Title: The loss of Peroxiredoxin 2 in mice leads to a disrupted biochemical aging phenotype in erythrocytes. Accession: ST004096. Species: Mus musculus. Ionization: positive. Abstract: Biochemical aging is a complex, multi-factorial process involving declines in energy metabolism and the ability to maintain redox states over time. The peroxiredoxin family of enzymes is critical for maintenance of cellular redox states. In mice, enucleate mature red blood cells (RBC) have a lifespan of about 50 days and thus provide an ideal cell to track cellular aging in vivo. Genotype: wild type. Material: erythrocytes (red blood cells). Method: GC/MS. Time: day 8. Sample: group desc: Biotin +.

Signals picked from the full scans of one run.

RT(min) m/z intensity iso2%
14.62 204.6 8.7e4 -
14.62 203.5 7.2e4 -
14.63 415.1 8.9e4 -
14.63 295.1 6.0e4 -
14.64 357.1 7.3e4 -
14.64 89.6 7.1e4 -
14.64 220.6 6.6e4 -
14.64 340.1 7.7e4 -
14.64 95.3 7.6e4 -
14.64 203.2 7.1e4 -
14.64 219.2 6.4e4 -
14.64 210.0 6.0e4 -
14.65 81.2 7.0e4 -
14.65 118.2 6.6e4 -
14.65 223.2 6.1e4 -
14.65 119.1 2.7e5 -
14.65 134.0 1.5e5 -
14.65 190.2 9.0e4 -
14.65 339.4 7.2e4 -
14.65 189.2 6.8e4 -
14.66 59.3 1.1e5 -
14.66 105.1 9.8e4 -
14.66 268.1 8.1e4 -
14.68 340.3 1.2e5 -
14.69 222.6 6.2e4 -
14.69 176.8 9.7e4 -
14.69 266.3 1.0e5 -
14.69 264.8 8.6e4 -
14.70 463.0 7.4e4 -
14.71 448.2 9.0e4 -
14.71 262.3 2.8e5 -
14.71 357.3 2.7e5 -
14.71 140.2 2.2e5 -
14.71 356.3 2.1e5 -
14.71 450.3 1.9e5 -
14.71 371.5 1.7e5 -
14.71 309.5 9.3e4 -
14.71 279.9 9.3e4 -
14.71 463.8 7.7e4 -
14.71 316.3 7.6e4 -
14.71 317.7 6.4e4 -
14.71 264.3 6.4e4 -
14.71 269.9 6.4e4 -
14.71 463.3 6.0e4 -
14.72 342.2 2.5e5 -
14.72 267.1 2.3e5 -
14.72 222.3 2.2e5 -
14.72 289.4 1.5e5 -
14.72 344.4 1.5e5 -
14.72 60.1 1.4e5 -
14.72 455.6 1.2e5 -
14.72 223.3 1.1e5 -
14.72 268.1 9.8e4 -
14.72 279.4 7.3e4 -
14.72 62.1 6.1e4 -
14.72 237.3 6.0e4 -
14.72 489.3 5.9e4 -
14.72 232.3 2.7e5 -
14.72 244.3 1.7e5 -
14.72 315.4 1.5e5 -
14.72 366.1 1.5e5 -
14.72 100.2 1.5e5 -
14.72 324.0 1.4e5 -
14.72 364.3 1.3e5 -
14.72 286.2 1.1e5 -
14.72 288.4 1.1e5 -
14.72 236.9 9.4e4 -
14.72 278.9 9.1e4 -
14.72 430.5 8.8e4 -
14.72 350.0 7.1e4 -
14.72 290.4 6.9e4 -
14.72 238.4 6.9e4 -
14.72 439.6 6.4e4 -
14.72 441.2 6.2e4 -
14.72 338.3 6.1e4 -
14.72 365.7 2.7e5 -
14.72 300.4 2.7e5 -
14.72 180.2 2.6e5 -
14.72 243.2 2.5e5 -
14.72 338.9 2.2e5 -
14.72 314.3 2.2e5 -
14.72 284.3 2.1e5 -
14.72 258.4 2.0e5 -
14.72 303.3 2.0e5 -
14.72 312.2 1.8e5 -
14.72 298.4 1.7e5 -
14.72 362.3 1.7e5 -
14.72 323.6 1.6e5 -
14.72 226.3 1.5e5 -
14.72 323.1 1.5e5 -
14.72 287.4 1.5e5 -
14.72 225.2 1.5e5 -
14.72 285.4 1.4e5 -
14.72 210.1 1.3e5 -
14.72 322.4 1.3e5 -
14.72 345.4 1.2e5 -
14.72 88.1 1.2e5 -
14.72 251.1 1.2e5 -
14.72 416.1 1.1e5 -
14.72 236.2 1.1e5 -
